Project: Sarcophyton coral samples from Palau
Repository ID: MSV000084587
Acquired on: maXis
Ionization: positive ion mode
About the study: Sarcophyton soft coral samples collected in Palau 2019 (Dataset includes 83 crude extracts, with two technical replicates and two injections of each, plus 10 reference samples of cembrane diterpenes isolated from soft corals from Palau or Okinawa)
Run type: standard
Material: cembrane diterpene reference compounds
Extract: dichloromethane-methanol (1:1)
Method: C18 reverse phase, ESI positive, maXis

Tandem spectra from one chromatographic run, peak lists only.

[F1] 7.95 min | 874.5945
207.9804 = 100
874.5936 = 45
667.6069 = 35
668.6099 = 21
787.5645 = 19
686.6124 = 18
689.5842 = 14
184.0536 = 12
587.5493 = 11
381.2922 = 10
120.9397 = 9
685.6130 = 9
872.6266 = 8
208.9856 = 7
871.6690 = 7
788.5632 = 6
855.7070 = 6
669.6165 = 6
872.7349 = 5
687.6284 = 5
312.8209 = 5
499.7718 = 5

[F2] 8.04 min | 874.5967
207.9797 = 100
874.5944 = 41
667.6031 = 40
184.0528 = 18
668.6077 = 12
689.5804 = 9
338.3317 = 8
587.5409 = 7
872.6206 = 6
685.6039 = 6
690.5795 = 5
872.7311 = 5
686.6008 = 5
207.9466 = 5
317.1960 = 4
120.9389 = 4
872.6989 = 4
113.1040 = 4
140.0429 = 4
262.9103 = 4
688.5771 = 4
787.5468 = 4

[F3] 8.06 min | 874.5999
207.9800 = 100
874.6005 = 57
667.6047 = 28
668.6061 = 16
686.6155 = 14
339.3382 = 13
787.5640 = 10
120.9358 = 9
872.6300 = 8
587.5536 = 8
184.0491 = 8
690.5875 = 7
208.9810 = 6
689.5836 = 6
685.6053 = 6
669.6139 = 5
189.9677 = 5
588.5476 = 5
429.2643 = 5
146.9561 = 4
559.5102 = 4
693.0079 = 4

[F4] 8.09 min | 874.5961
207.9795 = 100
874.6003 = 46
667.6025 = 28
787.5602 = 22
668.6006 = 16
686.6151 = 13
689.5773 = 12
685.6153 = 10
184.0520 = 10
415.3137 = 8
690.5941 = 7
120.9397 = 7
587.5549 = 7
855.6978 = 7
339.3366 = 7
208.9858 = 5
788.5979 = 5
669.6077 = 5
668.5490 = 5
359.2848 = 5
109.9969 = 5
788.5494 = 4

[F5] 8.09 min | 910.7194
910.7170 = 100
104.0767 = 11
390.0294 = 10
368.0492 = 5
587.5518 = 4
568.2847 = 4
548.5397 = 4
184.0514 = 4
86.0629 = 3
667.6087 = 3
553.2546 = 3
297.1208 = 3
189.1434 = 2
401.7280 = 2
644.0129 = 2
684.6217 = 2
207.9787 = 2
267.1107 = 2
727.5897 = 2
530.5193 = 2
132.0759 = 2
485.0912 = 2

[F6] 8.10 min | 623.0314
623.0316 = 100
540.0034 = 85
477.9859 = 35
558.0157 = 31
475.9891 = 20
393.9627 = 19
455.9828 = 19
415.9672 = 12
331.9440 = 12
541.0084 = 10
413.9726 = 10
351.9504 = 8
457.9814 = 6
289.9293 = 6
353.9470 = 5
290.9133 = 4
269.9236 = 4
478.9861 = 4
559.0145 = 4
395.9604 = 3

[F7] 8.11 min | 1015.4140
1015.4152 = 100
1015.6047 = 1

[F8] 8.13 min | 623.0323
623.0319 = 100
540.0037 = 75
477.9855 = 35
558.0162 = 26
475.9897 = 18
393.9630 = 16
455.9823 = 13
413.9706 = 13
415.9663 = 10
541.0107 = 10
331.9436 = 10
351.9526 = 7
289.9317 = 6
457.9827 = 5
478.9821 = 4
125.9642 = 4
269.9222 = 4

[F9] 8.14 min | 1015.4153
1015.4139 = 100
140.0425 = 3
204.0399 = 2
456.8348 = 2
90.9443 = 2
587.5403 = 2
818.6002 = 1
679.4462 = 1

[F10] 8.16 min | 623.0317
623.0314 = 100
540.0045 = 88
477.9859 = 36
558.0150 = 26
393.9632 = 20
475.9906 = 19
455.9835 = 17
413.9719 = 13
415.9647 = 11
331.9436 = 10
541.0096 = 8
351.9503 = 7
289.9319 = 7
457.9783 = 5
373.9579 = 5
559.0203 = 5
353.9468 = 4
287.9348 = 4
291.9261 = 4
478.9853 = 4
333.9413 = 4
349.9570 = 4

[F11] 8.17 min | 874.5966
207.9794 = 100
874.5964 = 43
667.6011 = 33
184.0522 = 13
787.5588 = 12
668.5999 = 12
689.5905 = 11
686.6119 = 10
788.5716 = 10
872.6151 = 8
339.3360 = 7
208.9832 = 6
226.9372 = 5
690.6014 = 5
587.5508 = 5
685.6198 = 4
104.0770 = 4
496.3299 = 4
95.0546 = 4
84.9935 = 4
872.5411 = 4
340.3433 = 4

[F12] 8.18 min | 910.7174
910.7208 = 100
104.0754 = 13
390.0214 = 8
132.0742 = 8
587.5616 = 7
548.5389 = 6
667.6041 = 5
361.2663 = 5
588.5463 = 3
250.1672 = 3
546.5200 = 3
451.2520 = 3
320.8467 = 3
796.6100 = 3
265.0830 = 3
530.5253 = 3
568.2598 = 3
626.4331 = 2
528.5212 = 2
376.2953 = 2
907.7484 = 2
467.1857 = 2

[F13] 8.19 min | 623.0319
623.0317 = 100
540.0043 = 88
477.9854 = 29
558.0150 = 26
393.9632 = 19
455.9825 = 18
475.9904 = 18
415.9664 = 13
413.9696 = 11
541.0066 = 10
331.9441 = 9
351.9503 = 6
457.9794 = 5
289.9310 = 5
478.9867 = 5
353.9455 = 4
269.9225 = 4
291.9297 = 4

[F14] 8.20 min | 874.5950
207.9806 = 100
874.5974 = 39
667.5998 = 29
668.5952 = 17
184.0523 = 15
787.5548 = 12
689.5865 = 11
686.6142 = 10
788.5659 = 9
685.6241 = 6
669.6175 = 6
338.3289 = 5
872.6683 = 5
871.6832 = 5
109.9921 = 4
587.5527 = 4
85.0667 = 4
687.6268 = 4
169.1712 = 4
411.1914 = 4
814.5781 = 4
478.3259 = 4

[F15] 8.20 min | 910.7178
910.7167 = 100
104.0754 = 12
132.0762 = 11
390.0269 = 7
568.2750 = 4
575.3009 = 4
548.5370 = 4
546.5232 = 4
154.9853 = 4
207.9765 = 4
667.6097 = 3
575.2711 = 3
530.5303 = 2
587.5436 = 2
501.4130 = 2
347.1525 = 2
226.9359 = 2

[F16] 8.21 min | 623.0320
623.0316 = 100
540.0044 = 82
477.9855 = 33
558.0153 = 29
475.9904 = 20
393.9634 = 18
455.9840 = 16
415.9669 = 12
413.9716 = 11
331.9434 = 10
541.0078 = 10
351.9525 = 6
289.9307 = 5
457.9781 = 5
353.9453 = 4
559.0165 = 4
269.9253 = 4
333.9412 = 4
478.9891 = 4
291.9255 = 4
329.9508 = 4

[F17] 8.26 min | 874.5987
207.9800 = 100
874.5977 = 57
667.6074 = 31
686.6209 = 14
668.6092 = 14
787.5672 = 13
685.6132 = 10
788.5586 = 10
120.9372 = 8
689.5814 = 8
690.6005 = 8
184.0538 = 8
339.3366 = 7
208.9844 = 7
338.3307 = 6
813.5907 = 6
340.3391 = 5
113.1033 = 5
669.5960 = 4
872.5863 = 4
85.0669 = 4
814.5676 = 4

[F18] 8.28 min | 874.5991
207.9801 = 100
874.5953 = 43
667.6040 = 37
787.5644 = 28
668.6088 = 15
689.5849 = 13
788.5627 = 11
872.6405 = 11
184.0564 = 10
686.6224 = 8
155.1586 = 8
685.6215 = 7
813.5875 = 6
169.1781 = 5
339.3320 = 5
871.7567 = 5
359.2833 = 5
855.7187 = 5
311.1305 = 5
587.5565 = 5
299.0398 = 5
99.0837 = 5

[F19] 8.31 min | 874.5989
207.9797 = 100
874.6019 = 38
667.6012 = 33
668.6066 = 17
787.5618 = 17
184.0552 = 12
686.6160 = 9
689.5795 = 9
685.6191 = 8
113.1030 = 7
788.5613 = 7
71.0502 = 6
687.6167 = 6
120.9382 = 6
360.2904 = 5
669.6191 = 5
872.6169 = 5
690.5809 = 5
707.5996 = 5
109.9950 = 5
85.0679 = 5
359.2888 = 4

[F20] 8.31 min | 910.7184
910.7171 = 100
104.0773 = 12
909.1174 = 10
132.0760 = 6
667.5975 = 4
390.0234 = 3
451.2523 = 3
437.1847 = 3
415.1920 = 2
548.5328 = 2
575.2781 = 2
207.9831 = 2
325.2052 = 2
72.9906 = 2
907.7731 = 2
908.7513 = 2

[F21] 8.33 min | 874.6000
207.9801 = 100
874.5969 = 42
667.5984 = 29
787.5713 = 18
668.6089 = 18
689.5906 = 12
788.5714 = 11
686.6215 = 10
184.0532 = 9
685.6141 = 8
338.3361 = 7
208.9793 = 6
669.6160 = 6
120.9378 = 5
587.5444 = 5
447.2786 = 5
814.5735 = 4
872.5958 = 4
116.0777 = 4
690.5747 = 4
813.5766 = 3
339.1876 = 3

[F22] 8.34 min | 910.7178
910.7200 = 100
104.0756 = 8
908.7419 = 5
548.5416 = 4
451.2471 = 4
575.2734 = 4
132.0730 = 3
184.8700 = 3
207.9843 = 3
343.1786 = 2
770.5917 = 2
283.0054 = 2
908.5427 = 2
668.6010 = 2
292.8687 = 2
209.0629 = 2
105.0814 = 2

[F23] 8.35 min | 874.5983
207.9797 = 100
874.5984 = 34
667.6004 = 23
668.6070 = 15
787.5613 = 11
686.6092 = 9
788.5723 = 7
689.5783 = 7
120.9388 = 7
685.6207 = 6
690.5817 = 6
669.6207 = 5
184.0535 = 5
872.6282 = 4
339.3358 = 4
208.9850 = 4
687.6259 = 4
99.0874 = 4
338.3365 = 4
181.0661 = 3
813.5788 = 3

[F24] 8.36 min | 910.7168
910.7203 = 100
104.0753 = 10
667.6017 = 6
390.0178 = 5
140.0450 = 3
451.2515 = 3
553.2593 = 3
548.5634 = 3
132.0732 = 3
568.2787 = 3
624.5233 = 3
184.0508 = 2
283.0136 = 2
233.0663 = 2
723.5933 = 2
609.2522 = 2
549.5585 = 2

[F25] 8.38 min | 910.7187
910.7203 = 100
104.0752 = 9
667.5986 = 4
132.0729 = 3
907.8154 = 2
390.0287 = 2
568.2790 = 2
587.5481 = 2
892.6185 = 2
626.4515 = 2
548.5457 = 2
451.2593 = 2
908.7048 = 2
668.6106 = 2
669.6261 = 2
908.7632 = 2
908.5559 = 2
176.0083 = 2
184.0545 = 2
590.3247 = 2
284.7995 = 2
614.4840 = 2

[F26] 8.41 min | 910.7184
910.7174 = 100
104.0753 = 11
132.0771 = 5
390.0229 = 5
568.2795 = 4
451.2476 = 3
530.5168 = 3
821.5364 = 3
908.7234 = 3
209.0584 = 2
184.0526 = 2
350.0284 = 2
895.3399 = 2
546.5284 = 2
548.5367 = 2
587.5484 = 2
346.7773 = 2
563.3522 = 2
909.1248 = 2
535.3474 = 2
906.6122 = 2
207.9809 = 2

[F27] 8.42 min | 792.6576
184.0520 = 100
792.6552 = 37
185.0536 = 10
737.5470 = 10
591.5773 = 6
128.1166 = 6
146.9556 = 6
594.5219 = 5
735.5248 = 4
129.1201 = 4

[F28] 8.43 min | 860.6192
860.6185 = 100
482.3576 = 68
104.0763 = 48
184.0529 = 33
483.3586 = 19
544.3188 = 13
842.6102 = 10
447.2864 = 8
464.3438 = 6
843.6061 = 5
465.3520 = 5
419.2428 = 4
545.3284 = 4
525.2599 = 3
86.0619 = 3
587.5443 = 3
339.1873 = 3
338.3409 = 3
124.9727 = 3
185.0592 = 3
408.3208 = 3

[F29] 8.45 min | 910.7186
910.7192 = 100
104.0765 = 14
132.0759 = 10
451.2559 = 4
908.7161 = 3
667.6069 = 3
908.6130 = 3
361.2713 = 3
667.5119 = 3
235.1176 = 3
668.6035 = 3
179.0482 = 2
781.5189 = 2
892.5677 = 2
322.8677 = 2
587.5531 = 2
907.5825 = 2
328.1616 = 2
782.5955 = 2
908.7893 = 2
575.2775 = 2
525.2866 = 2

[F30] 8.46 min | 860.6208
860.6160 = 100
482.3559 = 45
104.0764 = 42
184.0532 = 39
842.6097 = 16
483.3542 = 14
544.3117 = 10
464.3448 = 5
562.3232 = 4
86.0634 = 3
105.0819 = 3
196.0559 = 3
437.1877 = 3
447.2760 = 3
419.2376 = 3
222.0742 = 3
843.6310 = 3
423.2831 = 3
278.1271 = 2
857.5668 = 2
546.3002 = 2
602.7828 = 2

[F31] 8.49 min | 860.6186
860.6174 = 100
482.3568 = 57
104.0764 = 50
184.0514 = 31
483.3623 = 13
544.3140 = 8
484.3576 = 8
842.6071 = 8
843.6158 = 5
464.3352 = 5
857.6768 = 4
197.0575 = 4
545.3313 = 4
796.6208 = 3
562.3261 = 3
856.6895 = 3
857.5449 = 2
329.2354 = 2
673.5993 = 2
587.5464 = 2
858.7748 = 2
446.7021 = 2

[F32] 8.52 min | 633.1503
633.1505 = 100
184.8667 = 2
630.5812 = 1
301.2067 = 1
301.1267 = 1
226.9342 = 1
346.7728 = 1
631.4075 = 1
158.9405 = 1
223.0799 = 1
352.7969 = 1
195.0782 = 1
357.0544 = 1
269.8616 = 1

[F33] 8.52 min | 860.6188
860.6201 = 100
482.3576 = 66
104.0768 = 52
184.0524 = 29
483.3595 = 11
544.3104 = 8
842.6134 = 8
464.3461 = 6
843.6173 = 5
379.2603 = 4
447.2761 = 4
123.0113 = 4
264.8961 = 4
667.5931 = 3
419.2481 = 3
858.6873 = 3
222.0681 = 3
828.6809 = 3
86.0643 = 3
484.3658 = 3
99.0863 = 3
562.3264 = 3

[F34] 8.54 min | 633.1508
633.1501 = 100
184.8677 = 1
631.4874 = 1

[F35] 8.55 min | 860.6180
860.6172 = 100
482.3573 = 55
104.0763 = 29
184.0516 = 18
483.3598 = 13
544.3134 = 12
447.2786 = 7
464.3486 = 7
842.6163 = 5
858.5822 = 4
858.6811 = 3
433.1864 = 3
419.2455 = 3
658.5653 = 3
484.3512 = 3
105.0771 = 3
562.3240 = 3
488.7527 = 2
525.2593 = 2
124.9721 = 2
795.6025 = 2
485.3609 = 2

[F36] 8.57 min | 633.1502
633.1504 = 100
184.8702 = 4
302.8136 = 2
161.0712 = 2
140.0465 = 2
319.2110 = 2
355.1768 = 2
631.4574 = 2
294.8460 = 1
226.9296 = 1
267.1072 = 1
159.0904 = 1

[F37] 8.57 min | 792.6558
184.0523 = 100
792.6550 = 44
737.5443 = 15
735.5340 = 13
97.0683 = 7
323.2121 = 7
594.5241 = 7
185.0565 = 7
146.9562 = 6
790.6765 = 5
128.1163 = 5
738.5490 = 5
736.5340 = 3
305.1981 = 3
383.3603 = 3
789.5510 = 3

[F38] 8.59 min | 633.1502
633.1481 = 100
200.8523 = 3
346.7790 = 3
630.4502 = 3
161.0735 = 2
284.8032 = 2
226.9398 = 2
315.1749 = 2
185.8683 = 2
239.0173 = 2
404.7436 = 2
465.0217 = 2
631.5305 = 2
350.8753 = 2
437.1855 = 2
259.0389 = 2
282.8145 = 2

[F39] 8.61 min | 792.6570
184.0524 = 100
792.6551 = 43
737.5428 = 11
146.9554 = 8
594.5262 = 7
735.5323 = 6
591.5785 = 5
736.5401 = 5
128.1150 = 5
790.6790 = 5
321.3049 = 3
323.2177 = 3

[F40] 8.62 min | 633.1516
633.1490 = 100
631.4843 = 5
123.0167 = 5
315.1819 = 5
175.0874 = 4
321.1566 = 4
123.0520 = 4
329.2288 = 4
492.3968 = 3
284.8127 = 3
227.1316 = 3
339.1859 = 3
351.1595 = 3
333.1500 = 3
317.2046 = 3
574.4531 = 3

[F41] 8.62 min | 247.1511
124.0588 = 100
148.0620 = 27
107.0303 = 13
156.8640 = 7
230.0486 = 7
109.0718 = 5

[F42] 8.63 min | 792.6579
184.0523 = 100
792.6567 = 50
737.5471 = 24
146.9568 = 15
594.5266 = 8
736.5345 = 7
735.5283 = 6
255.1996 = 5
437.1872 = 5
789.5546 = 5
790.5556 = 5
591.5715 = 4
611.5279 = 4
789.6713 = 4
185.0572 = 4
97.0685 = 4
226.9378 = 3
124.9746 = 3
790.6633 = 3

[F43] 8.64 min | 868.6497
338.3327 = 100
339.3369 = 25
444.3457 = 23
685.6210 = 19
667.6054 = 11
207.9778 = 10
686.6129 = 8
445.3456 = 7
462.3569 = 7
359.2815 = 6
463.3564 = 5
866.7427 = 5
150.0354 = 4
866.6935 = 4
354.3289 = 4
446.3341 = 3

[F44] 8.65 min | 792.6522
184.0528 = 100
792.6534 = 34
128.1162 = 17
737.5453 = 15
146.9556 = 10
594.5224 = 8
738.5485 = 7
735.5316 = 6
595.5341 = 6
596.5321 = 6
97.0669 = 5
613.5505 = 4
611.5374 = 4
790.6788 = 4
305.1985 = 3
736.5446 = 3
190.8837 = 3
323.2104 = 3
129.1189 = 3

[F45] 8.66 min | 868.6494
338.3329 = 100
339.3352 = 22
444.3462 = 17
685.6110 = 16
667.6018 = 10
462.3547 = 9
207.9791 = 9
686.6127 = 8
445.3491 = 7
150.0355 = 6
340.3380 = 5
168.0477 = 5
184.0504 = 5
866.7197 = 4
359.2888 = 4
179.1219 = 4
865.7642 = 4
446.3413 = 3
865.7228 = 3
668.6169 = 3

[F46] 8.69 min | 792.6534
184.0531 = 100
792.6573 = 40
737.5402 = 16
128.1155 = 12
146.9584 = 11
185.0562 = 11
735.5237 = 8
594.5256 = 8
409.3785 = 6
736.5206 = 6
738.5571 = 6
284.8027 = 5
149.1101 = 5
613.5509 = 5
147.0932 = 5
731.5062 = 5
135.0922 = 4
383.1957 = 4
790.6739 = 4
595.5353 = 4
383.3608 = 4
85.0658 = 4

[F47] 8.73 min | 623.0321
623.0322 = 100
540.0043 = 70
477.9845 = 27
558.0147 = 23
393.9635 = 16
455.9839 = 14
475.9902 = 13
415.9666 = 9
541.0051 = 9
413.9703 = 9
331.9450 = 7
351.9518 = 5
289.9329 = 4
291.9262 = 4
353.9456 = 4
457.9778 = 3

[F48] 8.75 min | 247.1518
124.0590 = 100
148.0606 = 30
107.0311 = 12
189.0934 = 9
165.0918 = 7
125.0656 = 7
166.0947 = 7
134.9509 = 5

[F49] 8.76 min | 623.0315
623.0311 = 100
540.0034 = 73
477.9853 = 27
558.0142 = 26
475.9899 = 14
393.9631 = 14
455.9827 = 13
415.9662 = 11
413.9701 = 10
541.0057 = 9
331.9443 = 8
351.9513 = 6
269.9242 = 4

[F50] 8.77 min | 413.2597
413.2605 = 100
301.1301 = 60
188.9942 = 18
302.1351 = 14
184.8703 = 10
170.9822 = 9
119.0563 = 6
184.0502 = 4
184.9917 = 4
231.0439 = 4
203.0446 = 3

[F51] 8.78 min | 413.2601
413.2605 = 100
301.1284 = 38
188.9953 = 26
170.9849 = 19
184.8699 = 7
123.0142 = 6
119.0574 = 6
107.0565 = 6
411.2412 = 5
125.0694 = 5
302.1278 = 4

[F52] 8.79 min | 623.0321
623.0318 = 100
540.0042 = 77
477.9857 = 27
558.0144 = 22
475.9901 = 15
455.9828 = 14
393.9644 = 12
415.9676 = 10
541.0067 = 9
413.9700 = 9
331.9437 = 7
351.9516 = 5
289.9325 = 5
457.9799 = 4
353.9469 = 3

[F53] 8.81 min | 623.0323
623.0320 = 100
540.0044 = 85
477.9852 = 36
558.0153 = 24
475.9904 = 22
393.9641 = 19
455.9826 = 15
413.9712 = 13
415.9659 = 12
331.9443 = 11
541.0109 = 8
351.9499 = 7
457.9785 = 7
289.9310 = 6
559.0170 = 5
290.9159 = 5
373.9551 = 4
329.9471 = 4
395.9582 = 4
478.9813 = 4
269.9229 = 4

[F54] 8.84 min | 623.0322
623.0321 = 100
540.0040 = 78
477.9855 = 26
558.0129 = 24
455.9842 = 14
475.9890 = 14
393.9639 = 14
415.9677 = 10
541.0057 = 9
413.9716 = 9
331.9426 = 6
351.9503 = 6
457.9803 = 5
289.9301 = 4

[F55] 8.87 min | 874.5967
207.9798 = 100
874.5996 = 39
667.6040 = 31
787.5660 = 16
668.6139 = 13
686.6139 = 8
689.5859 = 8
338.3312 = 7
208.9818 = 6
788.5724 = 5
99.0852 = 5
707.5998 = 5
872.6467 = 4
690.5904 = 4
685.6166 = 4
669.6187 = 4
120.9382 = 4
429.2669 = 3

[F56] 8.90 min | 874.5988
207.9799 = 100
874.6002 = 33
667.6043 = 20
787.5668 = 14
668.6077 = 13
689.5810 = 12
788.5716 = 7
113.1029 = 7
669.6104 = 4
184.0514 = 4
120.9392 = 4
208.9850 = 4
690.6008 = 3
686.6108 = 3
872.6115 = 3
429.2694 = 3
339.3325 = 3

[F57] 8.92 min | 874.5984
207.9796 = 100
874.5977 = 46
667.6069 = 28
668.6021 = 19
787.5620 = 13
788.5696 = 9
339.3354 = 7
689.5864 = 5
685.6210 = 5
686.6216 = 5
99.0859 = 5
429.2653 = 4
690.5751 = 4
120.9372 = 4
687.6143 = 3
208.9816 = 3

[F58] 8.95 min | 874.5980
207.9794 = 100
874.5960 = 41
667.6064 = 27
668.6061 = 13
787.5657 = 11
689.5889 = 8
184.0516 = 8
788.5681 = 7
339.3337 = 6
690.5923 = 6
686.6223 = 5
85.0668 = 4
685.6112 = 3

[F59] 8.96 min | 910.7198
910.7203 = 100
104.0763 = 19
451.2568 = 4
178.0896 = 3
568.2748 = 3
132.0774 = 3
668.6156 = 2
448.7060 = 2
908.6899 = 2
667.6062 = 2
261.0526 = 2
184.0609 = 2
117.0413 = 2
102.0607 = 1
207.9792 = 1
196.0550 = 1
284.7966 = 1
323.1837 = 1
254.2767 = 1
340.1993 = 1
381.1828 = 1
725.5320 = 1

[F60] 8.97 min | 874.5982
207.9794 = 100
874.5988 = 42
667.6051 = 26
668.6075 = 15
787.5677 = 13
689.5883 = 8
120.9378 = 7
686.6168 = 6
669.6162 = 5
141.1388 = 5
184.0525 = 5
99.0846 = 4
109.9924 = 4
788.5637 = 3
339.3342 = 3
208.9814 = 3
